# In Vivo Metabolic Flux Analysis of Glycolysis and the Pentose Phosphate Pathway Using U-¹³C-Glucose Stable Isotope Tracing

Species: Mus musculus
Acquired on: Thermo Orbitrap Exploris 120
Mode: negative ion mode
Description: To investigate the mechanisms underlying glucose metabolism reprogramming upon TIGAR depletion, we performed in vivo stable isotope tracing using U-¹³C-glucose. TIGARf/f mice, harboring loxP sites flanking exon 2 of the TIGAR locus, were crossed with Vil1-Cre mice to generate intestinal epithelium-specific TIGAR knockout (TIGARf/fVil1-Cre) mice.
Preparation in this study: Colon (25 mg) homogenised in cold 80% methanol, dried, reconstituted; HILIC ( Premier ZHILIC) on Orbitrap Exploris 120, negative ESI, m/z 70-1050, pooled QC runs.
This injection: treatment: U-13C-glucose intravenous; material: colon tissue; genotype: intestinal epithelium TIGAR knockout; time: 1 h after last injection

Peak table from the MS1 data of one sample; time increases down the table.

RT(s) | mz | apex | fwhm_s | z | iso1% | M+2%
21 | 410.2214 | 9.2e5 | 1 | - | - | -
21 | 413.2908 | 7.7e5 | 1 | - | - | -
21 | 363.3269 | 7.6e5 | 1 | - | - | -
21 | 470.2583 | 4.4e5 | 1 | - | - | -
21 | 298.1296 | 3.5e5 | 2 | - | - | -
21 | 250.1448 | 1.9e6 | 1 | - | - | -
21 | 361.3111 | 1.8e6 | 2 | 1 | 29 | -
21 | 73.0295 | 8.3e5 | 22 | - | - | -
21 | 890.5913 | 7.7e5 | 2 | - | - | -
21 | 325.3111 | 5.9e5 | 1 | - | - | -
21 | 224.0280 | 5.2e5 | 2 | - | - | -
21 | 791.4868 | 1.6e6 | 2 | 1 | 63 | -
21 | 850.5961 | 1.0e6 | 2 | - | - | -
21 | 871.5443 | 6.9e5 | 2 | - | - | -
21 | 112.0517 | 6.4e5 | 17 | - | - | -
21 | 211.1340 | 5.8e5 | 2 | - | - | -
21 | 893.6102 | 3.8e5 | 1 | - | - | -
21 | 771.5177 | 1.9e6 | 2 | - | - | -
21 | 824.5811 | 1.6e6 | 2 | 1 | 68 | -
21 | 773.5325 | 1.6e6 | 3 | 1 | 47 | -
21 | 319.2643 | 1.6e6 | 3 | - | - | -
21 | 702.4849 | 1.5e6 | 1 | - | - | -
21 | 611.5256 | 1.1e6 | 2 | - | - | -
21 | 311.2956 | 1.0e6 | 2 | - | - | -
21 | 797.5326 | 9.3e5 | 2 | - | - | -
21 | 827.5997 | 7.4e5 | 1 | - | - | -
21 | 317.2483 | 6.7e5 | 1 | - | - | -
22 | 70.3122 | 8.8e5 | 2 | - | - | -
22 | 168.9894 | 8.7e5 | 24 | - | - | -
22 | 472.3465 | 6.2e5 | 2 | - | - | -
22 | 325.1844 | 1.6e6 | 3 | - | - | -
22 | 339.1998 | 1.2e6 | 4 | - | - | -
22 | 750.5442 | 1.2e6 | 3 | - | - | -
22 | 765.5264 | 1.1e6 | 2 | - | - | -
22 | 76.3124 | 8.2e5 | 2 | - | - | -
22 | 81.8085 | 5.2e5 | 2 | - | - | -
22 | 381.3374 | 1.8e6 | 3 | - | - | -
22 | 772.5273 | 1.8e6 | 3 | - | - | -
22 | 766.5385 | 1.4e6 | 3 | 1 | 58 | -
22 | 764.5229 | 1.4e6 | 3 | - | - | -
22 | 720.4972 | 1.3e6 | 3 | - | - | -
22 | 355.3217 | 1.1e6 | 3 | - | - | -
22 | 325.2172 | 1.0e6 | 2 | - | - | -
22 | 788.5237 | 7.6e5 | 3 | - | - | -
22 | 75.8085 | 7.3e5 | 1 | - | - | -
22 | 341.2697 | 5.7e5 | 2 | - | - | -
23 | 268.2363 | 1.3e6 | 4 | - | - | -
23 | 249.1497 | 1.3e6 | 1 | - | - | -
23 | 363.2517 | 1.2e6 | 6 | - | - | -
23 | 359.2374 | 1.1e6 | 2 | - | - | -
23 | 293.1755 | 9.6e5 | 4 | - | - | -
23 | 267.1138 | 9.0e5 | 2 | - | - | -
23 | 775.5486 | 6.8e5 | 2 | - | - | -
23 | 379.2255 | 6.8e5 | 2 | - | - | -
23 | 311.1687 | 1.8e6 | 2 | - | - | -
23 | 191.1805 | 1.6e6 | 4 | - | - | -
23 | 265.1480 | 1.5e6 | 2 | - | - | -
23 | 762.5076 | 1.4e6 | 3 | 1 | 61 | -
23 | 291.2330 | 1.1e6 | 2 | - | - | -
23 | 501.3098 | 9.3e5 | 4 | - | - | -
23 | 736.4921 | 9.1e5 | 2 | - | - | -
23 | 354.2471 | 8.9e5 | 2 | - | - | -
23 | 698.5128 | 8.7e5 | 2 | - | - | -
23 | 631.4708 | 7.7e5 | 3 | - | - | -
23 | 802.5959 | 7.0e5 | 4 | - | - | -
23 | 449.2672 | 6.8e5 | 4 | - | - | -
23 | 388.2527 | 1.6e6 | 2 | - | - | -
23 | 410.2369 | 1.4e6 | 2 | - | - | -
23 | 434.2371 | 1.0e6 | 4 | - | - | -
23 | 826.5961 | 9.5e5 | 4 | - | - | -
23 | 607.0262 | 9.4e5 | 3 | - | - | -
23 | 270.2518 | 7.6e5 | 2 | - | - | -
23 | 205.1961 | 7.6e5 | 4 | - | - | -
23 | 325.2750 | 6.7e5 | 4 | - | - | -
23 | 75.8086 | 6.6e5 | 3 | - | - | -
23 | 788.5446 | 1.9e6 | 10 | - | - | -
23 | 451.2829 | 1.7e6 | 2 | - | - | -
23 | 347.2591 | 9.2e5 | 3 | - | - | -
23 | 386.2373 | 7.6e5 | 2 | - | - | -
23 | 764.5445 | 6.9e5 | 5 | - | - | -
24 | 762.5289 | 1.2e6 | 4 | - | - | -
24 | 239.2017 | 1.1e6 | 2 | - | - | -
24 | 738.5075 | 1.1e6 | 4 | - | - | -
24 | 298.2468 | 8.0e5 | 4 | - | - | -
24 | 265.2174 | 6.5e5 | 3 | - | - | -
24 | 308.2584 | 6.3e5 | 2 | - | - | -
24 | 491.2887 | 6.1e5 | 3 | - | - | -
24 | 299.2017 | 9.6e5 | 2 | - | - | -
24 | 275.2017 | 8.5e5 | 2 | - | - | -
24 | 557.4569 | 6.3e5 | 4 | - | - | -
24 | 300.2625 | 1.1e6 | 2 | - | - | -
24 | 508.3045 | 7.9e5 | 5 | - | - | -
24 | 387.2517 | 6.4e5 | 1 | - | - | -
24 | 447.2516 | 6.4e5 | 2 | - | - | -
24 | 608.3567 | 5.9e5 | 2 | - | - | -
25 | 249.1860 | 1.7e6 | 2 | - | - | -
25 | 234.9837 | 1.2e6 | 1 | - | - | -
25 | 195.1390 | 6.5e5 | 3 | - | - | -
25 | 490.2940 | 5.6e5 | 4 | - | - | -
25 | 293.2122 | 1.4e6 | 3 | - | - | -
